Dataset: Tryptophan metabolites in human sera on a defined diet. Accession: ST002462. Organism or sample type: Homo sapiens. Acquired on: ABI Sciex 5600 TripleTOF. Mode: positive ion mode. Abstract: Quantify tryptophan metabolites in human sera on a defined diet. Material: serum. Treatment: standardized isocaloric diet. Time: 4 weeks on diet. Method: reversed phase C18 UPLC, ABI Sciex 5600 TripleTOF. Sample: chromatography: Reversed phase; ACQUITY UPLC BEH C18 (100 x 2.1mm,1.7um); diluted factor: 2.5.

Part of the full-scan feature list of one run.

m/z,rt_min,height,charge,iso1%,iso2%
484.382,14.57,1.4e2,-,-,-
126.972,14.57,1.1e2,-,-,-
100.964,14.57,7.6e1,-,-,-
364.323,14.61,6.6e2,1,39,-
255.260,14.61,5.2e2,-,-,-
442.354,14.61,4.9e2,2,49,-
467.349,14.61,4.6e2,-,-,-
367.288,14.61,3.9e2,-,-,-
393.338,14.61,2.8e2,-,-,-
485.379,14.61,2.5e2,-,-,-
219.233,14.61,2.4e2,-,-,-
449.414,14.61,2.1e2,-,-,-
356.227,14.61,2.1e2,-,-,-
488.365,14.61,2.1e2,-,-,-
239.261,14.61,2.0e2,-,-,-
481.024,14.61,2.0e2,-,-,-
305.279,14.61,1.7e2,-,-,-
307.257,14.61,1.7e2,-,-,-
291.258,14.61,1.6e2,-,-,-
287.267,14.61,1.5e2,-,-,-
203.184,14.61,1.5e2,-,-,-
292.258,14.61,1.3e2,-,-,-
265.278,14.61,9.4e1,-,-,-
215.148,14.61,8.9e1,-,-,-
254.238,14.64,8.1e2,-,-,-
395.267,14.64,7.8e2,-,-,-
252.259,14.64,6.1e2,-,-,-
249.209,14.64,3.5e2,-,-,-
227.224,14.64,2.2e2,-,-,-
390.315,14.64,1.6e2,-,-,-
235.230,14.64,1.5e2,-,-,-
451.668,14.64,1.4e2,-,-,-
363.292,14.64,1.0e2,-,-,-
417.345,14.64,1.0e2,-,-,-
229.220,14.64,9.3e1,-,-,-
53.847,14.64,7.2e1,-,-,-
437.329,14.68,1.5e2,-,-,-
393.261,14.68,1.5e2,-,-,-
420.361,14.68,1.2e2,-,-,-
383.361,14.68,1.0e2,-,-,-
355.324,14.68,9.3e1,-,-,-
95.092,14.72,3.3e2,-,-,-
420.337,14.72,2.2e2,-,-,-
137.144,14.72,1.2e2,-,-,-
178.177,14.72,8.8e1,-,-,-
451.337,14.76,3.3e2,-,-,-
432.330,14.76,2.7e2,-,-,-
486.357,14.76,2.4e2,-,-,-
433.340,14.76,1.4e2,-,-,-
167.050,14.76,1.1e2,-,-,-
433.383,14.76,1.0e2,-,-,-
163.127,14.80,6.3e2,-,-,-
135.128,14.80,4.6e2,-,-,-
321.219,14.80,2.9e2,-,-,-
136.124,14.80,1.8e2,-,-,-
327.252,14.80,1.6e2,-,-,-
398.809,14.80,1.4e2,-,-,-
398.320,14.80,1.2e2,-,-,-
293.241,14.80,1.0e2,-,-,-
51.013,14.80,6.4e1,-,-,-
228.218,14.84,7.9e2,1,25,-
497.398,14.84,5.4e2,-,-,-
343.232,14.84,5.1e2,-,-,-
491.315,14.84,4.6e2,-,-,-
250.203,14.84,3.8e2,-,-,-
477.370,14.84,3.8e2,-,-,-
295.276,14.84,3.3e2,-,-,-
315.214,14.84,2.5e2,-,-,-
99.975,14.84,2.1e2,-,-,-
103.963,14.84,1.1e2,-,-,-
209.138,14.84,1.0e2,-,-,-
84.966,14.84,9.6e1,-,-,-
244.215,14.87,6.7e2,-,-,-
385.301,14.87,3.6e2,-,-,-
121.111,14.87,3.4e2,-,-,-
387.293,14.87,2.3e2,-,-,-
498.389,14.87,2.2e2,3,70,-
412.317,14.87,2.0e2,-,-,-
150.141,14.87,1.9e2,-,-,-
365.307,14.87,1.8e2,-,-,-
323.292,14.87,1.7e2,-,-,-
300.177,14.87,1.5e2,-,-,-
416.836,14.87,9.7e1,-,-,-
185.132,14.87,6.4e1,-,-,-
161.147,14.91,6.8e2,-,-,-
280.183,14.91,5.0e2,-,-,-
493.393,14.91,4.7e2,2,45,-
167.158,14.91,4.6e2,-,-,-
284.288,14.91,3.7e2,-,-,-
479.387,14.91,2.1e2,-,-,-
367.343,14.91,1.5e2,-,-,-
283.255,14.95,4.3e2,-,-,-
240.258,14.95,4.2e2,-,-,-
395.145,14.95,3.1e2,-,-,-
460.383,14.95,1.8e2,-,-,-
327.287,14.95,1.6e2,-,-,-
485.696,14.95,1.5e2,-,-,-
459.302,14.95,1.5e2,-,-,-
486.370,14.95,1.3e2,-,-,-
118.096,14.95,1.1e2,-,-,-
420.800,14.95,1.0e2,-,-,-
469.398,14.95,8.0e1,-,-,-
336.167,14.95,7.4e1,-,-,-
406.384,14.95,7.1e1,-,-,-
166.135,14.99,8.4e2,-,-,-
183.155,14.99,7.6e2,-,-,-
368.261,14.99,6.2e2,-,-,-
451.356,14.99,3.0e2,-,-,-
192.155,14.99,2.0e2,-,-,-
311.213,14.99,1.9e2,-,-,-
461.379,14.99,1.8e2,-,-,-
209.104,14.99,8.4e1,-,-,-
107.094,15.03,7.4e2,-,-,-
294.273,15.03,5.5e2,-,-,-
91.061,15.03,3.6e2,-,-,-
108.089,15.03,3.4e2,-,-,-
93.077,15.03,3.3e2,-,-,-
81.075,15.03,3.1e2,-,-,-
385.251,15.03,2.6e2,-,-,-
79.060,15.03,2.5e2,-,-,-
361.207,15.03,2.1e2,1,33,64
463.393,15.03,2.1e2,-,-,-
483.707,15.03,1.4e2,3,103,-
419.301,15.03,1.1e2,-,-,-
464.356,15.03,6.3e1,-,-,-
196.122,15.03,5.3e1,-,-,-
411.814,15.07,5.9e2,-,-,-
457.335,15.07,5.0e2,-,-,-
482.872,15.07,4.3e2,-,-,-
485.366,15.07,4.0e2,-,-,-
479.892,15.07,3.4e2,-,-,-
239.263,15.07,3.3e2,-,-,-
319.261,15.07,3.1e2,-,-,-
402.818,15.07,2.9e2,2,63,-
472.381,15.07,2.8e2,-,-,-
423.396,15.07,2.1e2,-,-,-
405.380,15.07,1.9e2,-,-,-
130.061,15.07,1.3e2,-,-,-
400.319,15.07,1.3e2,-,-,-
468.899,15.07,1.3e2,-,-,-
85.070,15.07,1.2e2,-,-,-
188.072,15.07,1.0e2,-,-,-
253.244,15.07,9.3e1,-,-,-
115.973,15.07,6.3e1,-,-,-
139.123,15.10,3.5e2,-,-,-
121.111,15.10,3.1e2,-,-,-
123.127,15.10,2.9e2,-,-,-
470.684,15.10,1.4e2,3,91,-
399.387,15.10,9.3e1,-,-,-
367.335,15.10,9.1e1,-,-,-
143.972,15.10,7.8e1,-,-,-
476.379,15.10,7.6e1,-,-,-
341.341,15.14,1.9e2,-,-,-
491.354,15.14,1.9e2,-,-,-
389.311,15.14,1.6e2,-,-,-
471.882,15.14,1.5e2,-,-,-
385.356,15.14,1.2e2,-,-,-
386.303,15.14,1.0e2,-,-,-
323.256,15.18,5.8e2,-,-,-
460.353,15.18,4.9e2,2,42,-
457.876,15.18,2.0e2,2,61,-
141.104,15.18,1.5e2,-,-,-
438.367,15.18,1.5e2,-,-,-
299.290,15.18,1.5e2,-,-,-
266.278,15.18,1.2e2,-,-,-
375.292,15.18,1.0e2,-,-,-
456.342,15.18,1.0e2,-,-,-
187.077,15.18,7.0e1,-,-,-
175.163,15.18,5.6e1,-,-,-
463.357,15.22,2.1e2,-,-,-
419.325,15.22,1.6e2,-,-,-
448.394,15.22,1.5e2,-,-,-
429.378,15.22,1.2e2,-,-,-
368.224,15.22,7.4e1,-,-,-
107.094,15.26,7.5e2,-,-,-
237.245,15.26,7.2e2,-,-,-
441.331,15.26,6.0e2,-,-,-
312.287,15.26,5.5e2,-,-,-
119.095,15.26,4.8e2,-,-,-
284.291,15.26,4.1e2,-,-,-
219.233,15.26,3.3e2,-,-,-
330.299,15.26,2.3e2,-,-,-
383.325,15.26,2.0e2,-,-,-
276.259,15.26,1.6e2,-,-,-
321.273,15.30,5.1e2,-,-,-
251.226,15.30,1.9e2,-,-,-
449.361,15.30,1.6e2,-,-,-
361.311,15.30,1.4e2,-,-,-
351.247,15.30,6.4e1,-,-,-
333.316,15.33,6.5e2,1,34,-
332.327,15.33,5.1e2,-,-,-
416.361,15.33,5.0e2,-,-,-
227.223,15.33,3.5e2,-,-,-
229.166,15.33,2.7e2,-,-,-
191.198,15.33,1.9e2,-,-,-
273.196,15.33,1.0e2,-,-,-
491.426,15.37,6.7e2,1,33,-
469.441,15.37,4.9e2,1,32,-
309.362,15.37,4.3e2,-,-,-
275.302,15.37,3.2e2,-,-,-
459.358,15.37,2.7e2,-,-,-
315.287,15.37,2.7e2,-,-,-
365.306,15.37,2.6e2,-,-,-
437.372,15.37,2.6e2,-,-,-
461.371,15.37,2.4e2,-,-,-
435.397,15.37,2.1e2,-,-,-
313.305,15.37,1.9e2,-,-,-
438.337,15.37,1.6e2,-,-,-
295.186,15.37,1.2e2,-,-,-
434.347,15.37,9.9e1,-,-,-
418.297,15.37,9.7e1,-,-,-
283.203,15.37,9.4e1,-,-,-
395.430,15.37,7.9e1,-,-,-
226.204,15.37,7.7e1,-,-,-
221.175,15.41,1.5e2,-,-,-
139.088,15.41,1.4e2,-,-,-
379.324,15.41,1.1e2,-,-,-
301.175,15.41,8.2e1,-,-,-
223.191,15.45,3.1e2,-,-,-
344.319,15.49,1.3e2,-,-,-
371.266,15.53,1.1e2,-,-,-
277.246,15.56,2.3e2,-,-,-
395.322,15.56,1.2e2,-,-,-
425.827,15.56,1.0e2,-,-,-
342.310,15.56,9.1e1,-,-,-
178.177,15.56,7.6e1,-,-,-
193.141,15.56,6.1e1,-,-,-
215.147,15.56,6.0e1,-,-,-
381.339,15.56,5.8e1,-,-,-
424.408,15.60,2.2e2,-,-,-
417.346,15.60,2.0e2,-,-,-
367.376,15.60,6.2e1,-,-,-
253.240,15.64,6.1e1,-,-,-
302.174,15.64,5.8e1,-,-,-
74.065,15.64,4.0e1,-,-,-
467.350,15.68,6.8e2,1,36,-
427.353,15.68,6.7e2,1,27,-
398.385,15.68,6.5e2,2,51,-
185.171,15.68,6.2e2,1,12,-
171.154,15.68,6.2e2,-,-,-
331.299,15.68,5.8e2,-,-,-
157.136,15.68,5.1e2,-,-,-
380.252,15.68,4.7e2,1,27,36
305.277,15.68,4.7e2,-,-,-
339.219,15.68,4.6e2,-,-,-
327.261,15.68,4.6e2,-,-,-
409.338,15.68,4.4e2,-,-,-
441.346,15.68,4.3e2,-,-,-
335.161,15.68,4.3e2,1,27,-
279.261,15.68,4.2e2,-,-,-
143.118,15.68,3.8e2,-,-,-
489.408,15.68,3.8e2,-,-,-
181.175,15.68,3.7e2,-,-,-
393.342,15.68,3.4e2,-,-,-
391.376,15.68,3.4e2,2,52,-
209.210,15.68,3.1e2,-,-,-
371.141,15.68,3.0e2,-,-,-
424.322,15.68,3.0e2,-,-,-
291.299,15.68,2.9e2,-,-,-
370.358,15.68,2.9e2,-,-,-
363.346,15.68,2.8e2,-,-,-
127.158,15.68,2.8e2,-,-,-
404.322,15.68,2.7e2,-,-,-
129.101,15.68,2.6e2,-,-,-
241.240,15.68,2.6e2,-,-,-
195.193,15.68,2.6e2,-,-,-
463.392,15.68,2.5e2,-,-,-
177.181,15.68,2.3e2,-,-,-
167.159,15.68,2.3e2,-,-,-
257.201,15.68,2.2e2,-,-,-
163.163,15.68,2.2e2,-,-,-
393.259,15.68,2.2e2,-,-,-
423.392,15.68,2.1e2,-,-,-
153.141,15.68,2.1e2,-,-,-
228.222,15.68,2.1e2,-,-,-
378.367,15.68,2.0e2,-,-,-
125.106,15.68,2.0e2,-,-,-
321.243,15.68,2.0e2,-,-,-
149.145,15.68,2.0e2,-,-,-
378.867,15.68,1.9e2,-,-,-
139.124,15.68,1.9e2,-,-,-
496.394,15.68,1.9e2,-,-,-
349.221,15.68,1.8e2,-,-,-
113.141,15.68,1.7e2,-,-,-
372.143,15.68,1.7e2,-,-,-
199.224,15.68,1.6e2,-,-,-
155.194,15.68,1.6e2,-,-,-
220.203,15.68,1.5e2,-,-,-
141.175,15.68,1.5e2,-,-,-
121.110,15.68,1.5e2,-,-,-
223.228,15.68,1.4e2,-,-,-
341.344,15.68,1.3e2,-,-,-
364.853,15.68,1.3e2,-,-,-
356.834,15.68,1.3e2,-,-,-
137.144,15.68,1.3e2,-,-,-
85.107,15.68,1.3e2,-,-,-
279.123,15.68,1.3e2,-,-,-
329.306,15.68,1.3e2,-,-,-
355.111,15.68,1.2e2,-,-,-
99.124,15.68,1.1e2,-,-,-
412.819,15.68,1.1e2,-,-,-
358.346,15.68,1.0e2,-,-,-
383.246,15.68,1.0e2,-,-,-
169.210,15.68,9.5e1,-,-,-
412.313,15.68,9.2e1,-,-,-
97.108,15.68,8.9e1,-,-,-
111.089,15.68,8.1e1,-,-,-
372.227,15.68,8.1e1,-,-,-
115.084,15.68,7.5e1,-,-,-
173.170,15.68,5.9e1,-,-,-
367.373,15.72,2.5e2,-,-,-
389.309,15.72,2.3e2,-,-,-
214.205,15.72,1.2e2,-,-,-
300.177,15.72,1.0e2,-,-,-
423.817,15.72,8.8e1,-,-,-
417.287,15.72,8.2e1,-,-,-
471.184,15.76,8.2e2,-,-,-
67.033,15.76,5.0e2,-,-,-
477.370,15.76,2.0e2,-,-,-
425.406,15.76,1.8e2,-,-,-
490.376,15.76,1.6e2,-,-,-
445.419,15.76,1.6e2,-,-,-
420.366,15.76,1.4e2,-,-,-
350.240,15.76,1.4e2,-,-,-
161.147,15.76,1.0e2,-,-,-
452.427,15.76,1.0e2,-,-,-
431.404,15.76,9.5e1,-,-,-
159.152,15.76,9.1e1,-,-,-
336.213,15.76,8.9e1,-,-,-
270.307,15.76,6.2e1,-,-,-
376.360,15.79,7.1e2,1,34,-
198.204,15.79,3.2e2,-,-,-
223.191,15.79,3.0e2,-,-,-
170.169,15.79,2.7e2,-,-,-
301.171,15.79,1.6e2,-,-,-
151.161,15.79,1.5e2,-,-,-
207.195,15.79,1.2e2,-,-,-
354.223,15.79,1.0e2,-,-,-
475.357,15.79,8.4e1,-,-,-
235.191,15.79,7.7e1,-,-,-
169.101,15.79,4.9e1,-,-,-
52.009,15.79,4.7e1,-,-,-
194.135,15.79,4.7e1,-,-,-
329.303,15.83,5.2e2,-,-,-
433.416,15.83,3.8e2,-,-,-
393.132,15.83,3.4e2,-,-,-
407.393,15.83,3.3e2,-,-,-
311.290,15.83,2.5e2,-,-,-
489.381,15.83,2.3e2,-,-,-
486.896,15.83,1.8e2,-,-,-
449.416,15.83,1.8e2,-,-,-
364.349,15.83,1.6e2,-,-,-
372.352,15.83,1.5e2,-,-,-
405.382,15.83,1.5e2,-,-,-
351.287,15.83,1.4e2,-,-,-
406.383,15.83,1.2e2,-,-,-
203.200,15.83,1.1e2,-,-,-
403.314,15.83,1.0e2,-,-,-
330.280,15.83,9.0e1,-,-,-
378.871,15.83,7.7e1,-,-,-
372.140,15.83,6.4e1,-,-,-
385.335,15.87,5.7e2,-,-,-
467.352,15.87,5.6e2,-,-,-
341.303,15.87,3.6e2,-,-,-
297.274,15.87,2.9e2,-,-,-
393.376,15.87,1.6e2,-,-,-
171.116,15.87,7.5e1,-,-,-
239.115,15.87,6.7e1,-,-,-
311.181,15.87,5.2e1,-,-,-
307.296,15.87,4.4e1,-,-,-
487.392,15.91,5.4e2,-,-,-
465.409,15.91,4.7e2,-,-,-
467.385,15.95,6.9e2,-,-,-
285.308,15.95,1.7e2,-,-,-
409.422,15.95,1.7e2,-,-,-
425.833,15.95,1.2e2,-,-,-
419.795,15.95,8.1e1,-,-,-
56.015,15.95,6.2e1,-,-,-
84.003,15.95,5.7e1,-,-,-
238.241,15.99,1.5e2,-,-,-
487.352,15.99,1.3e2,-,-,-
123.127,15.99,1.0e2,-,-,-
377.349,15.99,9.5e1,-,-,-
433.344,15.99,7.7e1,-,-,-
393.877,15.99,6.8e1,-,-,-
355.149,15.99,6.7e1,-,-,-
279.409,16.02,6.1e2,-,-,-
198.204,16.02,4.3e2,-,-,-
170.170,16.02,4.1e2,-,-,-
184.187,16.02,4.0e2,-,-,-
435.320,16.02,3.5e2,-,-,-
156.152,16.02,3.1e2,-,-,-
399.266,16.02,3.0e2,-,-,-
210.206,16.02,2.7e2,-,-,-
165.179,16.02,2.6e2,-,-,-
142.135,16.02,2.6e2,-,-,-
179.196,16.02,2.2e2,-,-,-
196.188,16.02,1.7e2,-,-,-
128.117,16.02,1.7e2,-,-,-
182.172,16.02,1.3e2,-,-,-
